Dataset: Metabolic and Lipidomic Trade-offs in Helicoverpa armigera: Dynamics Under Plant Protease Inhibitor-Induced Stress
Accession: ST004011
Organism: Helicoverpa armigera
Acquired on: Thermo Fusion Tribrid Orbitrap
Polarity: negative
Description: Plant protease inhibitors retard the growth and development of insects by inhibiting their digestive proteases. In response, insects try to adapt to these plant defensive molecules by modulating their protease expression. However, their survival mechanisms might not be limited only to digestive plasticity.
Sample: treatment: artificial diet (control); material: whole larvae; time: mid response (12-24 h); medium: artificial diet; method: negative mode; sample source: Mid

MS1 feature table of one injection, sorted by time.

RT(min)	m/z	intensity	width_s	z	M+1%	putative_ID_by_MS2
9.69	823.5076	1.4e5	13	1	50
9.69	710.4775	1.4e5	18	1	39
9.69	760.4932	1.2e5	13	1	50	PE 38:7, C43H72NO8P [M-H]-
9.69	891.4950	9.6e4	11	1	55
9.72	583.3679	1.1e6	13	1	37	C32H55O7S-
9.72	589.4480	8.2e4	13	1	45
9.75	848.5455	1.7e5	14	1	52	PC 38:7, C46H78NO8P [M+HCOO]-
9.78	798.5300	2.0e5	16	1	49
9.81	736.4940	6.2e6	12	1	44
9.81	804.4808	8.8e5	12	1	45
9.81	631.4829	5.5e5	14	1	38	C34H68N2O6P-
9.81	872.4679	4.4e5	12	1	45
9.81	940.4556	2.9e5	11	1	50
9.81	1008.4430	1.5e5	9	1	52
9.81	794.4521	8.0e4	11	1	53
9.81	1076.4304	7.8e4	9	1	58
9.90	833.5188	1.3e6	21	1	48
9.90	573.4534	3.0e5	32	1	39	C36H61O5-
9.90	901.5068	1.6e5	21	1	50	C44H79NaO15P-
9.93	824.5466	5.7e6	16	1	49	PC 36:5, C44H78NO8P [M+HCOO]-
9.93	892.5328	8.1e5	16	1	52	C46H80NNaO12P-
9.93	960.5202	3.1e5	16	1	55
9.93	1028.5079	1.7e5	18	1	53
9.96	719.5355	1.0e6	14	1	42
9.96	787.5222	1.5e5	16	1	45	C39H77N2NaO10P-
9.96	595.4952	9.0e4	38	1	40	C36H67O6-
9.99	709.4824	2.1e5	18	-	-	C40H71O8P [M-H]-
9.99	1096.4953	9.9e4	18	1	49
9.99	814.5177	9.8e4	16	1	53
10.02	673.4934	1.7e5	14	1	39
10.05	698.4776	1.1e5	18	1	33	PE 33:3, C38H70NO8P [M-H]-
10.08	883.5349	3.0e5	18	1	56	PI 38:5, C47H81O13P [M-H]-
10.08	619.4568	1.3e5	25	1	34	C35H64NaO7-
10.11	551.4689	1.4e6	25	1	37	C34H63O5-
10.11	745.5035	9.5e5	16	1	44
10.11	813.4916	1.3e5	16	1	43	C41H75NaO12P-
10.14	686.4776	2.4e5	14	1	42
10.14	758.4989	2.3e5	18	1	44	PS 34:2, C40H74NO10P [M-H]-
10.14	663.5330	1.7e5	25	1	43	C39H71N2O6-
10.14	821.5434	1.4e5	13	1	51
10.17	577.4847	4.0e6	22	1	39	C36H65O5-
10.17	859.5352	2.3e6	14	1	50
10.17	761.5460	3.1e5	14	1	45	C39H77N2O7P [M+HCOO]-
10.17	645.4722	3.0e5	18	1	40	C37H66NaO7-
10.17	927.5226	2.6e5	14	1	50	C46H81NaO15P-
10.17	689.5486	2.0e5	14	1	45
10.17	812.5461	1.4e5	14	1	49
10.17	713.4599	1.1e5	18	1	40
10.17	995.5101	9.7e4	14	1	58
10.20	758.5432	1.8e5	14	1	42	C41H76NO11-
10.20	369.3377	1.5e5	18	1	30	C23H45O3-
10.20	771.5195	1.4e5	16	1	45
10.26	565.3907	1.7e6	9	1	39
10.26	784.5145	1.0e6	17	1	45	PS 36:3, C42H76NO10P [M-H]-
10.26	520.9107	8.7e4	20	-	-
10.26	852.5025	7.8e4	13	1	49	C45H75NO12P-
10.29	774.5303	9.2e5	11	1	47	PC 32:2, C40H76NO8P [M+HCOO]-
10.29	847.5354	2.4e5	9	1	49	PI 35:2, C44H81O13P [M-H]-
10.29	842.5178	1.4e5	9	1	46	C42H78NNaO12P-
10.32	645.4985	2.2e5	12	1	36
10.32	942.4716	1.6e5	10	1	47
10.35	657.4993	6.4e5	12	1	41
10.35	780.4813	6.0e5	10	1	46	C40H72NNaO10P-
10.35	874.4843	3.7e5	8	1	47
10.35	848.4688	1.4e5	10	1	45
10.35	762.5092	1.3e5	12	1	53	PE 38:6, C43H74NO8P [M-H]-
10.35	613.4615	1.3e5	23	1	56	C36H66ClO5-
10.38	712.4948	7.7e6	17	1	43	PE 34:3, C39H72NO8P [M-H]-
10.38	806.4971	1.6e6	10	1	49
10.38	738.5493	8.9e4	15	-	-
10.41	738.5118	2.2e7	17	1	45	PE 36:4, C41H74NO8P [M-H]-
10.41	675.5101	1.8e5	13	1	38
10.41	739.4720	8.8e4	13	1	27
10.49	826.5101	1.5e5	17	1	33
10.51	826.5338	5.5e5	16	1	42
10.51	611.4006	1.0e5	25	1	37
10.54	826.5666	3.9e7	20	1	48
10.54	800.5477	1.9e6	20	1	50	PC 34:3, C42H78NO8P [M+HCOO]-
10.54	835.5335	2.3e5	26	1	49	PI 34:1, C43H81O13P [M-H]-
10.54	700.4949	2.1e5	16	1	39	PE 33:2, C38H72NO8P [M-H]-
10.54	733.5539	2.0e5	16	1	43
10.54	763.5631	1.5e5	18	1	56
10.54	827.5170	1.3e5	21	1	47
10.54	549.4540	1.2e5	26	1	45	C34H61O5-
10.54	689.5500	1.2e5	16	-	-
10.54	554.4889	8.2e4	12	-	-
10.57	745.5515	1.3e6	18	1	46	SM 34:2;O2, C39H77N2O6P [M+HCOO]-
10.57	816.5365	2.8e5	27	1	59
10.60	895.5530	1.1e6	27	1	30
10.60	826.5471	9.6e5	14	1	24
10.67	861.5519	3.8e6	20	1	49	PI 36:2, C45H83O13P [M-H]-
10.67	553.4854	2.6e5	20	-	-	C34H65O5-
10.70	894.5500	2.1e6	27	-	-
10.70	383.3540	3.7e5	20	1	25	C24H47O3-
10.70	747.5199	2.3e5	18	1	44	PG 34:1, C40H77O10P [M-H]-
10.70	868.5341	9.2e4	35	1	56	C44H80NNaO12P-
10.76	659.5155	2.7e6	15	1	40
10.76	788.5461	5.1e5	17	1	47	PC 33:2, C41H78NO8P [M+HCOO]-
10.76	962.5375	3.5e5	20	1	50
10.76	727.5026	1.7e5	11	1	45
10.76	823.5654	1.2e5	17	1	34
10.76	884.5204	7.7e4	22	1	55
10.79	554.4800	6.4e5	11	1	36	C33H64NO5-
10.79	579.5014	5.1e5	34	1	38	C36H67O5-
10.79	726.5097	3.3e5	15	1	18	PE 35:3, C40H74NO8P [M-H]-
10.79	688.4944	1.8e5	13	1	40
10.79	1030.5251	1.2e5	13	1	62
10.79	744.5654	1.2e5	11	-	-
10.79	671.5154	7.6e4	16	1	40
10.82	596.4911	5.2e5	9	1	39
10.82	929.5396	2.7e5	18	1	49	C46H83NaO15P-
10.82	760.5154	1.4e5	22	1	48	PS 34:1, C40H76NO10P [M-H]-
10.82	689.5259	7.6e4	15	1	38
10.85	814.5634	3.3e5	18	1	42	PC 35:3, C43H80NO8P [M+HCOO]-
10.85	722.5143	2.3e5	16	1	49
10.85	773.5363	1.5e5	14	-	-	PG 36:2, C42H79O10P [M-H]-
10.88	850.4854	3.6e5	11	1	42
10.88	701.5270	2.2e5	16	1	40
10.88	854.5198	8.8e4	18	1	49	C43H78NNaO12P-
10.88	918.4729	8.4e4	7	1	49
10.91	714.5129	2.6e7	13	1	42
10.91	782.4982	2.1e6	13	1	45
10.91	786.5317	2.1e6	18	1	46	PS 36:2, C42H78NO10P [M-H]-
10.91	715.4736	8.2e4	9	-	-
10.97	740.5296	3.0e7	14	1	44	C41H76NO8P [M-H]-
10.97	585.3311	2.3e6	14	1	46
10.97	631.3367	9.9e5	14	1	46
10.97	714.5479	1.0e5	11	1	46
10.97	741.4873	9.6e4	12	-	-
11.00	747.5654	3.8e6	14	1	44
11.00	808.5130	1.8e6	12	1	48
11.00	740.5000	2.3e5	14	1	35
11.00	556.4969	1.1e5	11	1	37	C33H66NO5-
11.03	740.5135	4.6e5	12	-	-
11.03	815.5547	2.9e5	12	1	44
11.03	786.5748	2.6e5	14	1	50
11.03	876.5015	2.3e5	12	1	49
11.03	764.5266	1.5e5	12	1	51	PE 38:5, C43H76NO8P [M-H]-
11.03	661.5331	1.5e5	12	1	39
11.03	777.5793	1.0e5	14	1	43
11.03	740.5693	8.4e4	21	1	67
11.06	776.5477	4.8e5	12	1	46
11.06	557.4595	7.7e4	14	1	37	C36H61O4-
11.09	789.5799	6.4e5	16	1	43
11.09	673.5317	2.3e5	18	1	38
11.09	759.5684	1.3e5	18	1	48	SM 35:2;O2, C40H79N2O6P [M+HCOO]-
11.09	837.5515	1.2e5	9	1	43	PI 34:0, C43H83O13P [M-H]-
11.12	802.5662	1.8e7	18	1	46
11.12	870.5500	1.2e6	21	1	47
11.12	792.5362	1.5e5	20	-	-
11.12	702.5109	8.6e4	16	1	41
11.18	863.5674	7.5e5	21	1	50	PI 36:1, C45H85O13P [M-H]-
11.18	598.5075	2.0e5	14	1	38	C35H68NO6-
11.18	766.5419	1.8e5	20	1	49
11.18	568.4967	1.6e5	16	1	40	C34H66NO5-
11.18	802.6106	1.2e5	18	1	16
11.21	580.4965	6.6e5	14	1	37
11.21	828.5613	4.7e5	20	-	-
11.21	685.5314	4.3e5	16	1	43
11.21	828.5358	1.8e5	18	1	59
11.21	872.5567	1.5e5	20	-	-
11.21	828.6281	9.0e4	11	1	21
11.21	802.6020	8.0e4	18	1	60
11.21	825.5813	8.0e4	14	-	-
11.24	828.5810	2.5e7	18	1	47
11.24	703.5419	2.0e5	14	1	42
11.27	728.5259	1.1e6	14	1	42	PE 35:2, C40H76NO8P [M-H]-
11.27	818.5515	2.4e5	20	1	56
11.27	829.5321	8.1e4	18	1	27
11.33	896.5656	1.9e6	21	1	52
11.33	938.5375	1.5e5	27	1	54
11.33	698.5152	1.4e5	14	1	40	C39H74NO7P [M-H]-
11.33	749.5841	1.3e5	12	1	47
11.33	788.5920	1.1e5	14	1	30
11.33	726.5367	9.0e4	7	-	-
11.33	889.5837	7.8e4	18	1	53	PI 38:2, C47H87O13P [M-H]-
11.36	854.5928	3.5e5	18	1	52	PC 38:4, C46H84NO8P [M+HCOO]-
11.36	964.5531	2.6e5	21	1	53
11.41	748.5296	1.7e5	14	1	43
11.44	827.5667	1.9e5	14	-	-
11.44	600.5222	1.2e5	12	1	45	C35H70NO6-
11.47	716.5256	6.6e6	11	1	42
11.47	784.5130	6.5e5	11	1	45	C40H76NNaO10P-
11.47	790.5624	1.9e5	12	1	44
11.47	754.5401	1.2e5	21	-	-	PE 37:3, C42H78NO8P [M-H]-
11.47	852.5001	1.2e5	12	1	44
11.50	582.5117	3.2e6	12	1	40	C35H68NO5-
11.50	724.5303	2.6e6	12	1	46	C41H75NO7P-
11.50	687.5464	2.4e6	14	1	43
11.50	624.5222	8.9e5	14	1	41	C37H70NO6-
11.50	791.5937	7.0e5	14	1	44
11.50	750.5442	4.7e5	14	1	47	C43H77NO7P-
11.50	761.5827	4.2e5	20	1	45
11.50	788.5467	4.0e5	27	1	45
11.50	572.4829	2.7e5	9	1	38
11.50	772.5965	2.6e5	12	-	-	C43H82NO10-
11.50	792.5172	2.1e5	12	1	47
11.50	755.5314	1.7e5	7	1	38
11.50	612.5222	1.4e5	11	1	44	C36H70NO6-
11.50	594.5116	1.2e5	14	1	35
11.50	1183.7222	1.1e5	36	1	84
11.50	783.5595	9.4e4	12	1	49
11.53	614.4935	1.1e5	14	1	36
11.59	742.5269	7.4e5	14	1	19
11.62	742.5434	2.6e7	14	1	45
11.62	773.5831	2.8e6	20	1	47
11.62	810.5283	2.1e6	16	1	47
11.62	768.5568	9.8e5	16	1	48	PE 38:3, C43H80NO8P [M-H]-
11.62	841.5700	2.7e5	21	1	47	C43H83N2NaO10P-
11.62	803.5922	1.8e5	20	1	52
11.62	559.4745	8.9e4	16	1	35
11.62	743.5028	8.7e4	14	-	-
11.68	814.6066	2.7e5	16	1	52
11.68	712.5307	8.6e4	18	1	44	C40H76NO7P [M-H]-
11.71	816.5774	1.1e6	16	1	49	PC 35:2, C43H82NO8P [M+HCOO]-
11.71	878.5159	4.0e5	16	1	46
11.71	794.5338	1.8e5	16	1	45
11.71	946.5035	1.2e5	14	1	50
11.71	884.5653	1.2e5	18	1	52	C45H84NNaO12P-
11.71	814.5615	1.0e5	21	1	47
11.71	836.5437	8.4e4	16	-	-
11.71	800.5010	8.4e4	14	1	44
11.74	584.5278	4.4e5	11	1	39
11.74	689.5632	1.6e5	13	1	41
11.77	730.5422	3.6e5	13	1	44	PE 35:1, C40H78NO8P [M-H]-
11.77	581.5279	3.1e5	11	1	38
11.77	793.6106	1.3e5	13	1	50
11.77	842.5934	7.6e4	18	-	-
11.80	741.5389	1.2e5	20	-	-
11.83	804.5790	9.5e6	14	1	48
11.83	872.5651	1.0e6	13	1	47
11.83	778.5608	2.9e5	16	1	50
11.83	940.5529	2.5e5	13	1	48
11.83	701.5622	1.5e5	16	1	43
11.83	700.5308	1.5e5	14	1	39
11.83	794.5507	1.1e5	7	1	44
11.83	738.5481	1.0e5	13	1	43
11.86	626.5382	6.2e5	14	1	43	C37H72NO6-
11.86	1185.7375	3.3e5	16	1	70
11.86	638.5381	1.8e5	14	1	41	C38H72NO6-
11.86	731.5714	8.2e4	28	1	48
11.89	608.5275	1.1e6	11	1	41	C37H70NO5-
11.89	843.5850	8.7e5	14	1	48	C43H85N2NaO10P-
11.89	596.5275	2.5e5	14	1	40	C36H70NO5-
11.89	911.5739	1.6e5	14	1	50
11.92	775.5998	9.0e6	14	1	47	C42H84N2O8P-
11.92	794.5336	7.5e5	16	1	47
11.92	817.6092	5.8e5	16	1	50
11.92	756.5566	3.8e5	11	1	50	PE 37:2, C42H80NO8P [M-H]-
11.92	765.5710	1.2e5	12	1	45
11.92	806.6085	1.0e5	18	1	34
11.92	816.6225	9.7e4	12	-	-
11.92	702.5460	8.2e4	14	1	38
11.95	726.5474	9.3e6	16	1	44	C41H78NO7P [M-H]-
11.95	862.5194	1.3e5	12	1	51
11.95	787.5984	1.3e5	18	1	48	SM 37:2;O2, C42H83N2O6P [M+HCOO]-
12.01	830.5490	9.9e4	23	1	37
12.04	830.5945	1.5e7	20	1	48	PC 36:2, C44H84NO8P [M+HCOO]-
12.04	899.5837	8.1e5	30	1	29
12.04	856.6084	5.8e5	18	1	56	PC 38:3, C46H86NO8P [M+HCOO]-
12.04	820.5664	1.7e5	28	-	-
12.04	773.4186	1.5e5	11	1	59
12.04	727.4127	1.3e5	12	1	60
12.04	301.1664	1.3e5	16	1	17
12.07	744.5562	4.5e6	12	1	44
12.07	728.5597	3.6e6	14	1	39
12.07	830.5600	1.3e5	19	1	29
12.07	805.6077	1.0e5	12	-	-
12.07	598.5435	9.3e4	18	1	39
12.13	898.5804	1.6e6	30	-	-	C46H86NNaO12P-
12.13	752.5608	1.0e6	16	1	50
12.13	812.5441	4.6e5	16	1	46
12.13	628.5535	4.1e5	12	1	39	C37H74NO6-
12.13	821.5698	9.4e4	39	-	-
12.13	423.4215	9.3e4	11	1	27
12.16	610.5430	5.3e6	16	1	40	C37H72NO5-
12.16	652.5535	6.3e5	16	1	46	C39H74NO6-
12.16	640.5534	3.5e5	16	1	39	C38H74NO6-
12.16	966.5678	3.1e5	36	1	52
12.16	715.5773	2.1e5	20	1	42
12.16	622.5426	8.9e4	16	1	45	C38H72NO5-
12.16	880.5312	7.8e4	27	1	51
12.19	770.5720	1.0e6	18	1	49	PE 38:2, C43H82NO8P [M-H]-
12.28	740.5614	5.1e5	16	1	44
12.28	600.5140	3.0e5	20	1	36
12.28	778.6178	2.0e5	18	1	25
12.28	838.5577	1.3e5	18	1	49
12.28	842.6365	1.2e5	16	1	65	C47H88NO11-
12.33	818.5933	4.5e5	16	1	50
12.33	1034.5551	1.1e5	32	1	52
12.36	612.5579	9.3e5	14	1	43
12.36	819.6247	6.9e5	18	1	49
12.36	742.5772	2.1e5	13	1	44
12.36	758.5714	1.7e5	14	1	44	PE 37:1, C42H82NO8P [M-H]-
12.36	887.6119	1.1e5	16	1	53
12.39	789.6138	6.1e5	18	1	50	SM 37:1;O2, C42H85N2O6P [M+HCOO]-
12.39	609.5587	4.3e5	14	1	34
12.39	642.5690	2.4e5	13	1	37
12.39	698.5951	1.6e5	13	1	43	C41H80NO7-
12.42	654.5688	1.4e6	14	1	42	C39H76NO6-
12.42	666.5688	4.3e5	13	1	44	C40H76NO6-
12.42	796.5488	2.9e5	16	1	48
12.42	831.6213	2.3e5	14	1	52
12.42	644.5400	1.7e5	16	1	41
12.42	864.5358	1.1e5	14	1	52
12.45	624.5581	6.2e5	14	1	41	C38H74NO5-
12.45	636.5581	5.6e5	16	1	44	C39H74NO5-
12.45	869.6011	1.0e5	21	1	55	C45H87N2NaO10P-
12.48	801.6138	6.0e5	21	1	49	SM 38:2;O2, C43H85N2O6P [M+HCOO]-
12.51	730.5769	6.9e5	14	1	45
12.51	798.5642	1.0e5	16	1	53	C42H82NNaO9P-
12.54	754.5772	5.1e6	14	1	47	C43H82NO7P [M-H]-
12.54	822.5641	9.7e5	14	1	47
12.54	890.5511	3.4e5	14	1	54
12.54	958.5383	1.5e5	14	1	49
12.54	1026.5259	8.8e4	14	1	54
12.57	844.6080	2.6e5	20	1	49	PC 37:2, C45H86NO8P [M+HCOO]-
12.60	626.5742	2.1e5	13	1	42	C38H76NO5-
12.60	821.6407	1.4e5	16	1	53
12.63	756.5908	3.0e6	13	1	41	C43H83NO7P-
12.63	656.5845	5.8e5	14	1	45	C39H78NO6-
12.63	824.5801	5.1e5	14	1	47
12.63	772.5870	3.9e5	14	1	45
12.63	646.5556	1.0e5	14	1	41
12.66	680.5843	6.0e5	13	1	46	C41H78NO6-
12.66	892.5671	1.9e5	16	1	50
12.66	957.7410	1.3e5	14	1	65
12.66	712.6108	9.8e4	14	1	53	C42H82NO7-
12.66	658.5557	8.8e4	13	1	41
12.66	670.5557	8.6e4	13	1	49
12.66	960.5538	8.1e4	25	1	50
12.66	791.6302	7.9e4	18	1	43
12.69	668.5845	5.5e5	14	1	46	C40H78NO6-
12.72	833.6359	1.7e5	20	1	57
12.75	638.5738	1.5e6	14	1	42
12.75	628.5447	1.5e5	16	1	47
12.75	798.6031	1.5e5	14	1	49	PE 40:2, C45H86NO8P [M-H]-
12.78	832.6080	3.9e6	18	1	48
12.78	900.5952	8.2e5	20	1	51
12.78	806.5927	3.2e5	18	1	47
12.78	968.5827	2.9e5	20	1	53
12.78	1036.5704	1.5e5	22	1	48
12.81	845.6389	2.9e5	16	1	54
12.81	527.4474	9.6e4	13	1	34
12.81	1104.5577	7.8e4	25	1	58
12.84	816.6134	1.6e5	18	-	-	C45H87NO9P-
12.87	803.6293	1.3e6	18	1	49	C44H88N2O8P-
12.87	640.5895	5.1e5	14	1	44	C39H78NO5-
12.87	871.6162	2.9e5	20	1	50	C45H89N2NaO10P-
12.87	670.6001	2.5e5	13	1	41	C40H80NO6-
12.87	939.6039	1.2e5	22	1	52
12.90	682.5997	6.6e5	13	1	44	C41H80NO6-
12.90	726.6260	3.4e5	13	1	48	C43H84NO7-
12.90	749.5886	3.0e5	13	1	61	C52H77O3-
12.90	672.5711	1.0e5	16	1	52
12.93	637.5893	1.5e5	14	1	39
12.93	664.5892	1.3e5	13	1	41	C41H78NO5-
12.96	652.5891	1.5e5	13	1	42
12.99	933.7405	9.9e4	14	1	61
13.02	858.6231	6.9e5	22	1	52	PC 38:2, C46H88NO8P [M+HCOO]-
13.02	959.7558	1.9e5	14	1	59
13.02	926.6109	1.4e5	23	1	58	C48H90NNaO12P-
13.05	758.6077	3.1e5	13	1	50
13.05	782.6075	1.4e5	16	1	53
13.11	654.6049	1.1e5	14	1	48
13.14	684.6153	3.3e5	13	1	46	C41H82NO6-
13.14	674.5864	9.2e4	15	1	44
13.14	495.4784	9.0e4	13	1	39
13.14	728.6421	8.6e4	15	1	49	C43H86NO7-
13.14	806.6484	8.4e4	18	1	26
13.17	666.6047	2.7e5	13	1	40	C41H80NO5-
13.17	847.6548	1.8e5	16	1	55
13.26	846.6231	7.8e4	20	1	42
13.30	817.6445	1.2e5	22	1	44	SM 39:1;O2, C44H89N2O6P [M+HCOO]-
13.30	935.7562	7.7e4	15	1	68
13.33	668.6205	1.7e5	13	1	44	C41H82NO5-
13.33	710.6311	1.0e5	24	1	45	C43H84NO6-
13.33	961.7714	9.2e4	16	1	62
13.42	724.8727	1.6e5	45	1	14
13.42	829.6445	1.1e5	18	1	51	SM 40:2;O2, C45H89N2O6P [M+HCOO]-
13.42	792.8602	9.7e4	43	1	14
13.44	452.9226	6.1e5	79	1	7
13.44	520.9100	5.0e5	77	1	10
13.44	588.8976	4.1e5	74	1	12
13.44	510.8812	2.4e5	74	1	8
13.44	656.8851	2.3e5	72	1	13
13.44	646.8563	1.5e5	70	1	15
13.47	384.9352	5.3e5	83	1	7
13.47	714.8438	1.1e5	70	-	-
13.65	578.8688	2.0e5	72	1	11
13.71	387.1144	1.1e5	137	-	-
13.71	831.6599	9.5e4	20	1	54
13.74	861.6420	8.7e4	23	1	31
13.83	293.1759	5.4e5	137	-	-	C17H25O4-
13.83	860.6386	1.6e5	24	-	-	PC 38:1, C46H90NO8P [M+HCOO]-
13.92	294.1792	1.0e5	125	1	9
14.06	886.6540	8.8e4	24	1	57	PC 40:2, C48H92NO8P [M+HCOO]-
14.18	374.9063	2.0e5	74	-	-
14.20	442.8938	2.6e5	72	-	-
14.23	306.9190	1.8e5	72	-	-
